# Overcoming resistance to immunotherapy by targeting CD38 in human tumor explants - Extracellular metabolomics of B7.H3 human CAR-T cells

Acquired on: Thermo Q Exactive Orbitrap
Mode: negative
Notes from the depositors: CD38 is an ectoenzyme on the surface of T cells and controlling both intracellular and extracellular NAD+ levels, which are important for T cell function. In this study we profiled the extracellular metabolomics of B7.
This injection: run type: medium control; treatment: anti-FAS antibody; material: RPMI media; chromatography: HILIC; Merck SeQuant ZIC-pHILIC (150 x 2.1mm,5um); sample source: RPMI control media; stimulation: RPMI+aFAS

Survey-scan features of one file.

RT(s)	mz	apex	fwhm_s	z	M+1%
535	213.017	9.4e5	26	-	-
535	391.088	8.8e5	19	-	-
535	190.039	7.4e5	15	-	-
535	176.056	7.2e5	9	-	-
535	158.046	6.4e5	24	-	-
535	402.085	6.4e5	18	-	-
535	217.114	5.6e5	16	-	-
535	559.132	4.9e5	6	-	-
536	214.049	2.4e6	17	-	-
536	292.072	2.2e6	10	-	-
536	226.996	2.1e6	10	-	-
536	82.954	1.8e6	14	-	-
536	403.082	1.6e6	24	-	-
536	323.062	1.6e6	32	-	-
536	215.115	1.6e6	18	-	-
536	142.051	1.4e6	39	-	-
536	334.125	9.4e5	13	-	-
536	316.026	9.0e5	14	-	-
536	228.993	6.5e5	7	-	-
536	294.069	6.2e5	7	-	-
537	294.083	1.8e6	13	-	-
537	321.003	1.7e6	7	-	-
537	179.020	1.5e6	13	-	-
537	84.009	1.4e6	26	-	-
537	263.097	1.3e6	16	-	-
537	162.077	8.4e5	14	-	-
537	248.069	7.4e5	6	-	-
537	84.951	6.7e5	13	-	-
537	243.050	6.7e5	16	-	-
538	194.049	1.4e6	9	-	-
538	366.073	1.1e6	22	-	-
538	215.065	4.7e5	9	-	-
538	91.739	3.9e5	42	-	-
540	160.842	1.3e6	10	-	-
540	180.066	6.2e5	26	-	-
541	369.085	2.4e6	7	-	-
541	335.042	1.8e6	10	-	-
541	532.156	1.4e6	13	-	-
541	336.062	1.1e6	9	-	-
541	364.056	1.0e6	9	-	-
541	135.045	1.0e6	91	-	-
541	168.048	7.4e5	9	-	-
541	373.044	7.3e5	7	-	-
541	334.046	7.0e5	9	-	-
541	88.274	3.4e5	9	-	-
542	222.999	1.7e6	7	-	-
542	309.063	1.3e6	11	-	-
542	195.810	1.2e6	9	-	-
542	122.061	1.1e6	11	-	-
542	172.061	1.1e6	18	-	-
542	298.114	9.1e5	9	-	-
542	387.060	7.0e5	8	-	-
542	199.805	6.8e5	9	-	-
542	457.063	6.3e5	14	-	-
542	184.061	5.6e5	25	-	-
543	307.114	2.5e6	16	-	-
543	527.122	2.0e6	7	-	-
543	197.808	1.8e6	10	-	-
543	345.104	1.7e6	8	-	-
543	159.030	1.6e6	18	-	-
543	165.031	1.6e6	11	-	-
543	164.071	1.4e6	29	-	-
543	92.047	1.3e6	9	-	-
543	331.088	1.1e6	7	-	-
543	176.071	9.7e5	42	-	-
543	368.088	5.7e5	6	-	-
543	116.972	4.7e5	10	-	-
543	148.043	4.4e5	25	-	-
544	269.014	2.3e6	14	-	-
544	112.051	2.0e6	14	-	-
544	264.072	1.6e6	14	-	-
544	540.141	1.6e6	17	-	-
544	116.071	1.5e6	79	-	-
544	268.103	1.3e6	9	-	-
544	526.126	7.9e5	8	-	-
544	91.028	7.9e5	16	-	-
544	194.045	6.8e5	15	-	-
544	187.022	5.5e5	6	-	-
544	310.124	5.4e5	7	-	-
544	202.072	5.2e5	11	-	-
544	233.043	5.2e5	11	-	-
544	182.082	4.2e5	14	-	-
544	163.061	3.3e5	8	-	-
544	96.017	2.5e5	9	-	-
545	141.019	1.1e6	25	-	-
545	449.077	1.1e6	13	-	-
545	112.040	1.0e6	39	-	-
545	111.008	9.4e5	25	-	-
545	425.063	8.7e5	17	-	-
545	353.118	6.2e5	8	-	-
545	381.085	5.8e5	23	-	-
545	385.116	5.3e5	15	-	-
545	137.024	5.3e5	34	-	-
545	371.100	5.2e5	9	-	-
545	138.056	4.6e5	18	-	-
545	107.035	4.2e5	11	-	-
547	118.980	1.4e6	14	-	-
547	341.109	1.1e6	9	-	-
547	492.103	8.3e5	14	-	-
547	141.004	6.2e5	8	-	-
548	330.051	2.2e6	14	-	-
548	181.071	2.0e6	15	-	-
548	317.024	1.1e6	13	-	-
548	255.072	9.5e5	14	-	-
548	153.017	9.2e5	13	-	-
548	299.098	7.0e5	11	-	-
548	287.057	6.4e5	13	-	-
548	87.045	5.3e5	25	-	-
548	239.023	5.2e5	11	-	-
548	214.946	4.6e5	7	-	-
548	431.067	4.1e5	15	-	-
548	351.093	4.1e5	5	-	-
549	293.010	1.7e6	11	-	-
549	148.991	1.5e6	14	-	-
549	115.040	1.4e6	28	-	-
549	72.993	1.3e6	15	-	-
549	225.061	1.0e6	11	-	-
549	221.012	1.0e6	13	-	-
549	141.018	9.6e5	27	-	-
549	177.040	9.6e5	13	-	-
549	239.076	5.3e5	13	-	-
549	167.035	4.8e5	13	-	-
549	381.101	4.6e5	13	-	-
549	281.087	4.0e5	10	-	-
549	81.034	3.8e5	21	-	-
549	162.056	3.4e5	30	-	-
549	158.061	3.1e5	8	-	-
549	154.051	2.7e5	46	-	-
550	97.029	2.5e6	21	-	-
550	335.061	1.0e6	14	-	-
550	151.984	8.8e5	13	-	-
550	391.069	5.8e5	9	-	-
550	409.025	5.7e5	13	-	-
550	193.035	5.4e5	11	-	-
550	463.093	5.1e5	8	-	-
550	233.066	4.7e5	11	-	-
550	221.066	4.5e5	9	-	-
550	113.029	4.2e5	9	-	-
550	461.075	3.9e5	10	-	-
550	407.083	3.5e5	18	-	-
550	151.040	3.2e5	15	-	-
550	483.091	3.2e5	8	-	-
550	411.095	3.2e5	11	-	-
550	173.045	3.2e5	22	-	-
550	179.001	2.7e5	6	-	-
551	546.171	2.1e6	7	-	-
551	245.030	1.6e6	26	-	-
551	205.052	1.6e6	18	-	-
551	249.024	1.1e6	16	-	-
551	96.977	1.1e6	67	-	-
551	293.051	8.6e5	36	-	-
551	435.078	7.5e5	11	-	-
551	215.055	5.7e5	7	-	-
551	155.994	5.4e5	7	-	-
551	155.035	4.9e5	22	-	-
551	185.045	4.0e5	17	-	-
551	529.120	3.6e5	7	-	-
551	187.061	3.2e5	11	-	-
551	531.136	3.1e5	7	-	-
551	285.026	2.6e5	8	-	-
551	379.087	2.4e5	8	-	-
551	191.056	2.3e5	5	-	-
552	445.082	1.1e6	11	-	-
552	395.100	8.2e5	13	-	-
552	227.052	4.1e5	9	-	-
552	351.110	4.0e5	9	-	-
552	444.086	3.9e5	7	-	-
552	204.056	3.9e5	10	-	-
552	223.046	3.5e5	17	-	-
552	341.072	3.0e5	7	-	-
552	121.050	2.9e5	24	-	-
552	322.113	2.8e5	11	-	-
552	303.035	2.8e5	9	-	-
552	157.014	2.6e5	28	-	-
553	554.159	2.2e6	9	-	-
553	239.065	1.3e6	9	-	-
553	132.038	9.5e5	15	-	-
553	348.062	7.6e5	26	-	-
553	109.029	5.1e5	18	-	-
553	335.095	5.0e5	8	-	-
553	181.050	4.4e5	11	-	-
553	199.061	3.6e5	13	-	-
553	263.040	3.1e5	15	-	-
553	236.077	3.0e5	6	-	-
553	553.160	3.0e5	7	-	-
553	197.045	2.8e5	10	-	-
553	217.071	2.1e5	7	-	-
555	361.007	1.3e6	13	-	-
555	127.040	9.5e5	16	-	-
555	175.061	9.0e5	9	-	-
555	227.064	8.7e5	8	-	-
555	205.017	8.1e5	13	-	-
555	348.074	7.7e5	25	-	-
555	121.029	6.4e5	77	-	-
555	453.105	6.0e5	11	-	-
555	322.083	5.8e5	13	-	-
555	307.084	3.5e5	13	-	-
555	117.036	2.7e5	18	-	-
555	115.021	2.6e5	16	-	-
555	97.041	2.5e5	14	-	-
555	151.061	2.5e5	14	-	-
555	199.024	2.2e5	10	-	-
555	346.991	2.2e5	9	-	-
556	99.045	1.6e6	36	-	-
556	350.078	1.4e6	14	-	-
556	495.163	1.2e6	8	-	-
556	535.155	9.8e5	9	-	-
556	378.085	8.2e5	15	-	-
556	321.080	8.2e5	22	-	-
556	123.009	6.8e5	32	-	-
556	362.090	6.4e5	10	-	-
556	371.083	6.3e5	15	-	-
556	367.081	5.5e5	7	-	-
556	139.040	5.4e5	13	-	-
556	336.093	5.2e5	13	-	-
556	145.042	5.2e5	10	-	-
556	425.110	4.3e5	13	-	-
556	336.062	3.9e5	16	-	-
556	103.040	3.8e5	22	-	-
556	350.062	3.6e5	16	-	-
556	164.083	3.2e5	19	-	-
556	394.080	3.2e5	11	-	-
556	539.122	3.2e5	8	-	-
556	377.088	3.2e5	14	-	-
556	153.067	3.1e5	22	-	-
556	127.056	2.8e5	9	-	-
556	179.035	2.7e5	10	-	-
556	183.035	2.6e5	13	-	-
557	333.111	2.4e6	9	1	16
557	323.079	2.2e6	9	1	12
557	481.163	1.7e6	11	-	-
557	459.169	1.4e6	9	1	36
557	91.040	1.1e6	90	-	-
557	333.063	9.7e5	11	-	-
557	300.120	8.9e5	13	-	-
557	181.038	8.5e5	11	-	-
557	227.103	6.9e5	15	-	-
557	395.083	5.0e5	16	-	-
557	494.166	4.8e5	5	-	-
557	371.071	4.7e5	9	-	-
557	136.040	4.5e5	23	-	-
557	571.150	4.2e5	8	-	-
557	433.079	3.8e5	10	-	-
557	360.011	3.7e5	13	-	-
557	187.072	3.6e5	13	-	-
557	481.148	3.1e5	8	-	-
557	477.117	2.8e5	5	-	-
557	84.045	2.5e5	10	-	-
557	335.079	2.4e5	6	-	-
557	347.078	2.3e5	9	-	-
558	109.040	2.2e6	10	-	-
558	320.067	1.6e6	13	-	-
558	125.035	1.5e6	10	-	-
558	497.137	6.4e5	7	-	-
558	86.025	5.5e5	56	-	-
558	332.114	5.2e5	8	-	-
558	315.100	4.7e5	8	-	-
558	627.222	4.3e5	9	-	-
558	649.216	3.7e5	9	-	-
558	277.037	2.9e5	8	-	-
558	356.150	2.6e5	9	-	-
559	291.131	1.9e6	9	1	14
559	329.087	1.2e6	9	1	20
559	245.077	1.1e6	9	-	-
559	449.122	8.9e5	8	-	-
559	349.077	7.9e5	16	-	-
559	188.104	7.0e5	10	-	-
559	165.019	6.9e5	65	-	-
559	215.067	6.8e5	13	-	-
559	275.088	6.0e5	9	-	-
559	352.077	5.6e5	11	-	-
559	144.066	5.4e5	21	-	-
559	507.127	5.2e5	7	-	-
559	217.082	5.1e5	9	-	-
559	126.019	3.5e5	35	-	-
559	171.077	2.3e5	8	-	-
560	293.099	2.4e6	10	1	13
560	299.024	1.3e6	9	-	-
560	101.072	1.2e6	11	-	-
560	145.052	1.0e6	10	-	-
560	145.073	6.7e5	8	-	-
560	395.063	6.2e5	9	-	-
560	319.027	5.8e5	10	-	-
560	168.015	4.3e5	10	-	-
560	377.002	4.3e5	9	-	-
560	458.125	4.1e5	6	-	-
560	399.095	3.8e5	8	-	-
560	289.067	3.2e5	9	-	-
560	128.039	2.5e5	9	-	-
560	216.051	2.5e5	9	-	-
560	394.067	2.3e5	7	-	-
560	293.997	2.3e5	7	-	-
561	100.040	1.9e6	26	-	-
561	126.056	8.1e5	48	-	-
561	126.003	8.0e5	9	-	-
561	183.017	7.4e5	13	-	-
561	365.089	5.6e5	13	-	-
561	185.041	5.1e5	10	-	-
561	218.067	4.7e5	9	-	-
561	454.137	4.2e5	8	-	-
561	359.071	3.9e5	6	-	-
561	259.057	3.8e5	8	-	-
561	247.093	3.5e5	13	-	-
561	128.048	3.3e5	8	-	-
561	291.083	2.9e5	15	-	-
561	285.095	2.8e5	9	-	-
561	158.061	2.7e5	40	-	-
561	460.109	2.3e5	7	-	-
563	294.993	1.1e6	10	-	-
563	292.058	1.0e6	9	-	-
563	267.047	6.5e5	11	-	-
563	145.082	6.2e5	11	-	-
563	189.040	5.0e5	11	-	-
563	203.067	5.0e5	9	-	-
563	257.077	4.9e5	10	-	-
563	145.045	4.2e5	10	-	-
563	157.123	3.7e5	389	-	-
563	337.088	3.6e5	6	-	-
563	229.044	3.6e5	11	-	-
563	209.093	3.3e5	18	-	-
563	298.028	3.0e5	7	-	-
563	283.264	2.6e5	32	-	-
564	362.078	1.6e6	10	-	-
564	130.998	1.4e6	21	-	-
564	108.045	8.2e5	61	-	-
564	176.056	7.5e5	10	-	-
564	175.015	7.3e5	11	-	-
564	319.078	5.8e5	9	-	-
564	131.040	4.6e5	9	-	-
564	277.115	4.5e5	8	-	-
564	467.148	4.1e5	8	-	-
564	445.153	3.4e5	8	-	-
564	434.139	2.5e5	6	-	-
564	120.038	2.4e5	10	-	-
565	142.998	2.1e6	13	-	-
565	311.109	1.2e6	11	-	-
565	175.013	3.7e5	10	-	-
565	137.072	2.7e5	20	-	-
566	132.043	8.8e5	9	-	-
566	278.051	6.5e5	13	-	-
566	345.027	5.7e5	10	-	-
566	208.985	5.3e5	11	-	-
566	278.042	5.0e5	9	-	-
566	253.002	4.8e5	15	-	-
566	361.058	4.8e5	22	-	-
566	315.071	3.7e5	10	-	-
566	123.902	3.3e5	74	-	-
566	287.021	3.1e5	16	-	-
566	188.020	3.1e5	14	-	-
566	293.032	2.4e5	15	-	-
566	328.036	2.3e5	9	-	-
566	450.106	2.3e5	6	-	-
566	179.082	2.3e5	18	-	-
566	146.082	2.1e5	16	-	-
566	271.003	2.1e5	8	-	-
566	344.043	2.1e5	7	-	-
567	374.041	1.5e6	9	-	-
567	95.025	9.6e5	10	-	-
567	319.047	7.2e5	13	-	-
567	111.020	6.9e5	11	-	-
567	329.032	6.6e5	9	-	-
567	305.062	6.4e5	8	-	-
567	356.976	5.9e5	14	-	-
567	323.073	5.5e5	7	-	-
567	300.039	5.5e5	10	-	-
567	453.132	5.3e5	6	-	-
567	222.043	5.0e5	10	-	-
567	278.002	4.7e5	11	-	-
567	358.058	4.4e5	8	-	-
567	343.076	4.1e5	11	-	-
567	455.084	3.4e5	28	-	-
567	431.138	2.8e5	6	-	-
567	377.053	2.5e5	12	-	-
567	112.988	2.4e5	14	-	-
567	357.027	2.4e5	8	-	-
567	200.025	2.3e5	7	-	-
567	255.113	2.1e5	11	-	-
568	285.081	2.2e6	10	1	11
568	278.998	1.7e6	10	-	-
568	339.057	1.6e6	13	1	12
568	316.035	1.5e6	10	-	-
568	309.080	8.6e5	18	-	-
568	201.021	7.1e5	9	-	-
568	333.027	6.9e5	26	-	-
568	374.053	6.1e5	9	-	-
568	346.046	5.2e5	11	-	-
568	305.032	3.8e5	30	-	-
568	169.002	3.4e5	9	-	-
568	365.036	3.1e5	21	-	-
568	439.117	3.1e5	7	-	-
568	96.009	2.8e5	62	-	-
568	443.078	2.8e5	12	-	-
568	117.036	2.5e5	6	-	-
568	301.055	2.3e5	8	-	-
568	355.979	2.2e5	9	-	-
568	391.051	2.2e5	6	-	-
569	153.028	2.5e6	10	-	-
569	329.060	5.9e5	9	-	-
569	123.056	5.7e5	29	-	-
569	189.004	5.0e5	13	-	-
